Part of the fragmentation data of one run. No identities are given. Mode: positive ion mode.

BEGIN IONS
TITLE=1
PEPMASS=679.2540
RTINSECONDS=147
640.2125 4
639.0261 5
598.9567 3
524.2706 5
509.3307 3
503.1323 3
425.1328 4
368.0838 4
367.1517 5
366.1330 6
366.1024 11
365.3555 2
365.1345 100
365.0721 14
364.9904 6
345.1318 5
340.1018 8
339.0907 6
338.1029 11
338.0006 3
337.1056 45
298.0772 5
297.1823 4
267.0655 4
234.0859 4
END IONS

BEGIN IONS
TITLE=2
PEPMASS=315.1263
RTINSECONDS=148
223.0917 11
149.0625 100
123.1078 5
105.0323 19
END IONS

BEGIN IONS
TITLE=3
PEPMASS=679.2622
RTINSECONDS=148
600.1418 4
597.9711 6
597.8502 5
525.1744 5
513.1289 4
491.1079 5
397.0150 5
387.0147 5
371.2180 3
367.1312 5
366.1311 19
366.0434 5
366.0157 6
365.6712 3
365.1341 100
365.0272 8
349.1292 4
339.1743 6
338.1201 23
338.0462 4
337.1034 80
317.9293 5
305.0898 7
294.0510 5
259.0887 6
255.0465 3
106.0616 8
END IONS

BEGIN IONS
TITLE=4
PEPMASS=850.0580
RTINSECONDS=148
850.0613 18
833.4186 13
810.0029 9
808.9899 30
807.9713 100
807.8827 20
807.8417 24
789.9826 12
723.1899 13
675.9934 10
675.9401 15
675.4918 15
656.9454 21
655.9980 16
627.9805 15
596.2370 12
584.0071 11
545.9210 15
543.9495 12
525.9707 11
523.9483 13
459.1440 11
449.9778 20
434.9401 11
431.9299 12
370.9996 11
299.9315 13
297.8959 9
292.0084 17
279.0890 10
228.9162 38
227.8987 15
211.0369 11
207.0911 15
174.9928 15
167.0687 18
END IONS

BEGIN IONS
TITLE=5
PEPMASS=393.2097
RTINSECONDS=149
391.2417 100
391.2040 95
349.1467 87
347.1952 42
329.1103 87
179.0683 68
107.1016 45
END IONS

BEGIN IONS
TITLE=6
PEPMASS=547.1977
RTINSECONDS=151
495.2813 7
415.1209 7
388.1812 4
380.0970 9
365.1338 7
338.1189 30
338.0654 10
337.1002 100
336.9851 5
313.0853 9
287.0547 8
281.1396 14
252.1589 5
233.0740 25
233.0224 4
228.1126 9
164.0660 9
163.0784 6
147.1223 10
125.0978 9
END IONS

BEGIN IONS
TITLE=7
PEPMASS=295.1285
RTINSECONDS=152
295.1284 100
277.1146 8
223.1697 8
191.1268 5
139.0468 9
END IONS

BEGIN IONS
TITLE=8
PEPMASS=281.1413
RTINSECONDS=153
281.1381 100
265.1310 42
263.1330 16
247.1024 37
223.1358 20
199.1705 24
139.0565 20
END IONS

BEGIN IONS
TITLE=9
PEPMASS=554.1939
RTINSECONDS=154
510.2043 19
467.2372 15
466.2144 56
438.2364 19
395.1460 20
394.2235 22
394.1288 14
352.1262 18
350.1200 17
333.0926 14
325.0995 18
324.1385 100
323.1381 16
307.1021 21
299.1076 18
292.1246 19
292.0957 14
281.0746 19
277.1123 22
276.1272 30
248.1445 31
248.1051 16
246.1661 18
230.0151 30
213.0607 34
198.1395 15
191.0711 22
175.0835 29
175.0470 16
174.0680 28
162.0529 16
158.0668 20
128.0406 20
115.0738 22
106.0669 51
106.0381 29
END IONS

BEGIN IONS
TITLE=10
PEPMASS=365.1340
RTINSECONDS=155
363.2685 75
363.1243 75
349.1345 100
347.1143 50
335.1344 59
259.1263 77
257.2548 34
253.0424 77
225.0925 94
162.0588 73
115.0852 98
END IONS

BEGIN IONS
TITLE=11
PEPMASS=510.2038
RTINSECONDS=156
468.2187 11
467.2188 33
466.2552 16
466.2107 43
466.1776 13
466.1498 10
451.0424 14
438.2216 10
438.1946 21
366.1283 10
361.2372 9
350.1181 30
325.1287 32
324.1394 100
311.0431 15
309.0848 14
308.1096 12
307.0902 16
304.1068 13
295.1110 16
277.1325 15
276.1377 35
276.1017 26
269.0257 30
261.0641 13
248.1329 13
245.0798 21
233.0759 13
189.0646 20
175.0670 12
174.0527 13
139.0498 18
134.0652 12
115.0920 20
106.0632 41
99.0906 32
END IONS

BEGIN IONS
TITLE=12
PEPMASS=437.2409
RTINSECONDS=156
437.2385 100
403.1954 9
403.1158 6
377.1826 10
371.1972 9
371.0274 9
343.1176 6
324.1146 8
300.9886 4
300.1317 7
290.1770 11
287.0452 10
250.0582 6
235.1380 9
233.0585 9
224.0640 9
193.0564 7
178.9999 8
151.0440 8
141.0703 6
END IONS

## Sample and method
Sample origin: Homo sapiens
Instrument: maXis
Clinical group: deceased
Method: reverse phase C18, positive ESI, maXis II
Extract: 80% methanol
Material: skin swab
Treatment: decomposition of donor body outdoors
Study: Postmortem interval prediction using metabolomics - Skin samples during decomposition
